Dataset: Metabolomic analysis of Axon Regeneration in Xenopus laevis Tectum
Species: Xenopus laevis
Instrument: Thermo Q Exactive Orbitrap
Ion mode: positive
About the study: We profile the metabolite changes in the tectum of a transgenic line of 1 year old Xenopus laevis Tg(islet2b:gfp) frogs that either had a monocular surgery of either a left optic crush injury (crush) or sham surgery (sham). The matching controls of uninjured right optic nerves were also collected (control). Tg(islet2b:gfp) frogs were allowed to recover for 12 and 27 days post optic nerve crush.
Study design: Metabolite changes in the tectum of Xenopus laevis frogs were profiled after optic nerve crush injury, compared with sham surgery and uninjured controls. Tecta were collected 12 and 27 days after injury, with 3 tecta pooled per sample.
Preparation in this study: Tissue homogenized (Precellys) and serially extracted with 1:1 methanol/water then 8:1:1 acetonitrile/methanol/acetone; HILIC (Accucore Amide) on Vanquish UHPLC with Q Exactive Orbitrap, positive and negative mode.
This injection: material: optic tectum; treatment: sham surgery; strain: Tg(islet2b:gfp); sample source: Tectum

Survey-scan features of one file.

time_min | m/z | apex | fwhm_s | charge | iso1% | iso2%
3.99 | 705.5232 | 4.8e5 | 21 | - | - | -
3.99 | 82.9550 | 2.8e5 | 17 | - | - | -
3.99 | 760.6180 | 2.6e5 | 20 | - | - | -
3.99 | 115.0695 | 8.8e4 | 26 | - | - | -
3.99 | 730.5705 | 8.0e4 | 18 | - | - | -
4.01 | 707.5391 | 7.5e5 | 21 | 1 | 27 | -
4.01 | 650.4368 | 6.4e5 | 22 | - | - | -
4.01 | 622.4056 | 3.8e5 | 22 | - | - | -
4.01 | 81.6176 | 2.5e5 | 14 | - | - | -
4.01 | 790.6199 | 2.0e5 | 17 | - | - | -
4.01 | 764.5942 | 1.5e5 | 22 | - | - | -
4.01 | 87.0624 | 1.5e5 | 14 | - | - | -
4.01 | 636.4575 | 1.4e5 | 20 | - | - | -
4.01 | 190.1433 | 1.3e5 | 34 | - | - | -
4.01 | 752.5194 | 1.3e5 | 20 | - | - | -
4.01 | 349.2124 | 1.2e5 | 35 | - | - | -
4.01 | 594.3743 | 1.1e5 | 21 | - | - | -
4.01 | 81.3943 | 1.1e5 | 13 | - | - | -
4.01 | 78.5031 | 8.1e4 | 15 | - | - | -
4.01 | 82.7310 | 7.8e4 | 17 | - | - | -
4.01 | 741.4866 | 7.4e4 | 18 | - | - | -
4.01 | 837.6142 | 7.3e4 | 4 | - | - | -
4.01 | 698.4367 | 7.2e4 | 6 | - | - | -
4.02 | 83.0563 | 2.7e5 | 5 | - | - | -
4.02 | 273.1879 | 1.2e5 | 35 | - | - | -
4.02 | 186.1482 | 1.2e5 | 36 | - | - | -
4.04 | 179.1480 | 8.9e4 | 32 | - | - | -
4.06 | 648.4211 | 1.8e5 | 23 | - | - | -
4.08 | 748.6096 | 6.9e5 | 21 | - | - | -
4.08 | 528.3067 | 3.4e5 | 15 | 1 | 29 | -
4.08 | 651.4401 | 2.2e5 | 22 | - | - | -
4.08 | 676.4527 | 1.4e5 | 10 | - | - | -
4.08 | 580.3587 | 1.4e5 | 27 | - | - | -
4.08 | 89.8414 | 1.4e5 | 8 | - | - | -
4.08 | 902.5718 | 1.3e5 | 23 | - | - | -
4.08 | 184.0725 | 1.3e5 | 10 | - | - | -
4.08 | 678.4683 | 1.2e5 | 20 | - | - | -
4.08 | 768.5873 | 1.1e5 | 27 | - | - | -
4.08 | 814.6295 | 1.0e5 | 22 | - | - | -
4.08 | 81.7291 | 9.7e4 | 17 | - | - | -
4.08 | 837.6161 | 9.3e4 | 7 | - | - | -
4.08 | 79.8404 | 8.5e4 | 16 | - | - | -
4.09 | 482.3222 | 3.8e5 | 20 | 1 | 26 | -
4.09 | 464.3118 | 2.3e5 | 19 | - | - | -
4.09 | 643.4035 | 2.1e5 | 16 | 2 | 52 | -
4.09 | 760.5459 | 1.4e5 | 23 | - | - | -
4.09 | 599.3774 | 1.2e5 | 12 | - | - | -
4.09 | 719.5389 | 1.0e5 | 26 | - | - | -
4.09 | 112.0505 | 9.9e4 | 52 | - | - | -
4.09 | 504.3067 | 9.8e4 | 16 | - | - | -
4.09 | 661.4245 | 8.7e4 | 24 | - | - | -
4.09 | 572.3690 | 8.5e4 | 14 | - | - | -
4.09 | 85.0674 | 8.4e4 | 125 | - | - | -
4.09 | 856.5793 | 8.3e4 | 6 | - | - | -
4.09 | 244.2263 | 7.9e4 | 52 | - | - | -
4.11 | 703.5721 | 1.8e5 | 14 | - | - | -
4.11 | 687.9315 | 1.2e5 | 25 | - | - | -
4.11 | 621.8923 | 1.0e5 | 18 | - | - | -
4.11 | 732.6056 | 8.3e4 | 21 | - | - | -
4.13 | 480.3067 | 4.1e5 | 16 | 1 | 30 | -
4.13 | 346.2210 | 1.9e5 | 25 | - | - | -
4.13 | 478.2911 | 1.3e5 | 19 | - | - | -
4.13 | 577.3645 | 1.0e5 | 13 | - | - | -
4.13 | 904.5866 | 7.9e4 | 19 | - | - | -
4.15 | 836.5401 | 6.3e5 | 23 | 1 | 47 | -
4.15 | 219.1484 | 3.7e5 | 17 | - | - | -
4.15 | 200.1653 | 3.6e5 | 15 | - | - | -
4.15 | 454.2910 | 2.9e5 | 10 | 1 | 24 | -
4.15 | 195.1486 | 2.8e5 | 28 | - | - | -
4.15 | 709.4430 | 2.3e5 | 21 | 2 | 81 | -
4.15 | 546.3534 | 1.8e5 | 17 | - | - | -
4.15 | 452.2754 | 1.5e5 | 15 | - | - | -
4.15 | 555.3619 | 1.3e5 | 21 | - | - | -
4.15 | 83.0512 | 1.0e5 | 19 | - | - | -
4.15 | 153.1381 | 8.5e4 | 48 | - | - | -
4.15 | 178.1333 | 8.4e4 | 24 | - | - | -
4.16 | 83.0564 | 3.4e5 | 16 | - | - | -
4.16 | 687.4295 | 2.5e5 | 18 | - | - | -
4.16 | 731.4558 | 2.2e5 | 17 | - | - | -
4.16 | 184.1690 | 8.8e4 | 29 | - | - | -
4.16 | 210.1594 | 8.6e4 | 22 | - | - | -
4.16 | 101.1092 | 7.6e4 | 22 | - | - | -
4.16 | 76.0761 | 6.8e4 | 10 | - | - | -
4.18 | 524.3694 | 5.9e5 | 20 | 1 | 28 | -
4.18 | 184.0727 | 2.5e5 | 7 | - | - | -
4.18 | 665.4166 | 2.3e5 | 13 | 2 | 65 | -
4.18 | 508.3380 | 2.1e5 | 16 | - | - | -
4.18 | 142.1222 | 1.4e5 | 38 | - | - | -
4.18 | 357.3462 | 7.4e4 | 19 | - | - | -
4.20 | 520.3381 | 7.5e5 | 20 | 1 | 29 | 12
4.20 | 570.3535 | 4.3e5 | 19 | 1 | 32 | -
4.20 | 492.3066 | 1.9e5 | 18 | - | - | -
4.20 | 753.4691 | 1.9e5 | 21 | - | - | -
4.20 | 731.6035 | 1.9e5 | 14 | - | - | -
4.20 | 508.3742 | 1.8e5 | 19 | - | - | -
4.20 | 101.1075 | 1.5e5 | 30 | - | - | -
4.20 | 343.2942 | 1.4e5 | 28 | - | - | -
4.20 | 518.3223 | 9.7e4 | 20 | - | - | -
4.20 | 106.0526 | 7.2e4 | 10 | - | - | -
4.23 | 269.0870 | 8.1e5 | 23 | - | - | -
4.23 | 159.1568 | 4.3e5 | 15 | - | - | -
4.23 | 182.1282 | 1.8e5 | 19 | - | - | -
4.23 | 128.1067 | 9.6e4 | 51 | - | - | -
4.23 | 184.1439 | 7.7e4 | 6 | - | - | -
4.25 | 572.2867 | 2.2e5 | 15 | - | - | -
4.25 | 210.1481 | 1.8e5 | 19 | - | - | -
4.25 | 797.4951 | 1.7e5 | 16 | - | - | -
4.25 | 127.1227 | 1.5e5 | 31 | - | - | -
4.25 | 171.1486 | 1.2e5 | 19 | - | - | -
4.25 | 710.4461 | 1.2e5 | 8 | - | - | -
4.25 | 226.1277 | 1.1e5 | 28 | - | - | -
4.25 | 345.3098 | 1.1e5 | 12 | - | - | -
4.25 | 522.9994 | 1.1e5 | 15 | 3 | 63 | -
4.25 | 303.2906 | 9.2e4 | 13 | - | - | -
4.25 | 113.0709 | 8.1e4 | 25 | - | - | -
4.25 | 469.3102 | 7.9e4 | 13 | - | - | -
4.27 | 98.0432 | 2.1e5 | 185 | - | - | -
4.27 | 70.0656 | 1.2e5 | 70 | - | - | -
4.27 | 90.0552 | 1.0e5 | 88 | - | - | -
4.27 | 567.0252 | 1.0e5 | 13 | - | - | -
4.27 | 223.1726 | 7.4e4 | 12 | - | - | -
4.29 | 112.0757 | 1.7e5 | 43 | - | - | -
4.29 | 753.9707 | 1.6e5 | 18 | 2 | 51 | -
4.29 | 127.0863 | 1.5e5 | 38 | - | - | -
4.29 | 98.0966 | 1.1e5 | 43 | - | - | -
4.29 | 546.2806 | 9.3e4 | 17 | - | - | -
4.29 | 157.1331 | 6.7e4 | 5 | - | - | -
4.30 | 111.0917 | 9.6e5 | 36 | 1 | 7 | -
4.30 | 97.0762 | 5.9e5 | 44 | - | - | -
4.30 | 155.1174 | 3.5e5 | 19 | - | - | -
4.30 | 143.1175 | 3.5e5 | 19 | - | - | -
4.30 | 114.1276 | 1.9e5 | 89 | - | - | -
4.30 | 775.4818 | 1.9e5 | 19 | 2 | 68 | -
4.30 | 731.9577 | 1.7e5 | 19 | - | - | -
4.30 | 88.1124 | 1.4e5 | 40 | - | - | -
4.30 | 126.1275 | 1.4e5 | 39 | - | - | -
4.30 | 384.1767 | 9.2e4 | 15 | - | - | -
4.30 | 886.0488 | 8.7e4 | 6 | - | - | -
4.30 | 166.1221 | 8.1e4 | 32 | - | - | -
4.30 | 128.1431 | 6.7e4 | 41 | - | - | -
4.30 | 131.1176 | 6.7e4 | 5 | - | - | -
4.32 | 468.3068 | 3.5e5 | 19 | - | - | -
4.32 | 152.0562 | 2.6e5 | 15 | - | - | -
4.32 | 144.1378 | 1.9e5 | 20 | - | - | -
4.32 | 572.2964 | 1.4e5 | 16 | - | - | -
4.32 | 841.5209 | 1.1e5 | 20 | - | - | -
4.32 | 797.9970 | 1.1e5 | 17 | - | - | -
4.32 | 315.2631 | 1.1e5 | 16 | - | - | -
4.32 | 538.0088 | 8.1e4 | 10 | - | - | -
4.32 | 191.1536 | 7.3e4 | 16 | - | - | -
4.32 | 567.3600 | 7.1e4 | 9 | - | - | -
4.34 | 236.1498 | 3.4e5 | 20 | - | - | -
4.34 | 184.0727 | 1.3e5 | 9 | - | - | -
4.34 | 193.1330 | 1.0e5 | 61 | - | - | -
4.34 | 462.2233 | 9.4e4 | 17 | - | - | -
4.34 | 294.2264 | 7.6e4 | 24 | - | - | -
4.36 | 580.3587 | 7.2e5 | 4 | 1 | 34 | -
4.36 | 550.8722 | 7.0e5 | 5 | - | - | -
4.36 | 540.8879 | 6.7e5 | 4 | - | - | -
4.36 | 199.0005 | 6.7e5 | 5 | - | - | -
4.36 | 537.8765 | 6.5e5 | 4 | - | - | -
4.36 | 620.3899 | 6.2e5 | 6 | 1 | 35 | -
4.36 | 182.1031 | 5.9e5 | 23 | - | - | -
4.36 | 597.8978 | 5.0e5 | 3 | - | - | -
4.36 | 594.3743 | 4.9e5 | 4 | 1 | 34 | -
4.36 | 678.4682 | 4.5e5 | 5 | 1 | 33 | -
4.36 | 571.9300 | 4.1e5 | 4 | - | - | -
4.36 | 337.2392 | 3.7e5 | 12 | - | - | -
4.36 | 648.4212 | 3.5e5 | 6 | 1 | 41 | -
4.36 | 412.2079 | 3.4e5 | 12 | - | - | -
4.36 | 636.4576 | 3.4e5 | 5 | - | - | -
4.36 | 562.8925 | 3.3e5 | 4 | - | - | -
4.36 | 581.9143 | 3.1e5 | 4 | - | - | -
4.36 | 552.9082 | 3.1e5 | 3 | - | - | -
4.36 | 634.4056 | 3.1e5 | 5 | - | - | -
4.36 | 660.4211 | 2.6e5 | 7 | 1 | 31 | -
4.36 | 200.9959 | 2.5e5 | 7 | - | - | -
4.36 | 608.3907 | 2.3e5 | 4 | - | - | -
4.36 | 557.9145 | 2.0e5 | 4 | - | - | -
4.36 | 676.4526 | 2.0e5 | 5 | - | - | -
4.36 | 614.3640 | 1.8e5 | 4 | - | - | -
4.36 | 555.9064 | 1.7e5 | 5 | - | - | -
4.36 | 566.3433 | 1.7e5 | 8 | - | - | -
4.36 | 674.4366 | 1.6e5 | 7 | - | - | -
4.36 | 605.9142 | 1.5e5 | 5 | - | - | -
4.36 | 398.1560 | 1.5e5 | 5 | - | - | -
4.36 | 535.8814 | 1.3e5 | 4 | - | - | -
4.36 | 252.1432 | 1.3e5 | 22 | - | - | -
4.36 | 606.3750 | 1.3e5 | 7 | - | - | -
4.36 | 509.8454 | 1.3e5 | 4 | - | - | -
4.36 | 480.2707 | 1.2e5 | 12 | - | - | -
4.36 | 72.2700 | 1.2e5 | 5 | - | - | -
4.36 | 578.8675 | 1.1e5 | 7 | - | - | -
4.36 | 282.1901 | 1.1e5 | 7 | - | - | -
4.36 | 654.3952 | 1.1e5 | 8 | - | - | -
4.36 | 524.2964 | 1.1e5 | 17 | - | - | -
4.36 | 502.2546 | 1.0e5 | 19 | - | - | -
4.36 | 664.4608 | 9.5e4 | 23 | - | - | -
4.36 | 863.5340 | 9.3e4 | 22 | 2 | 87 | -
4.36 | 500.2389 | 9.2e4 | 21 | - | - | -
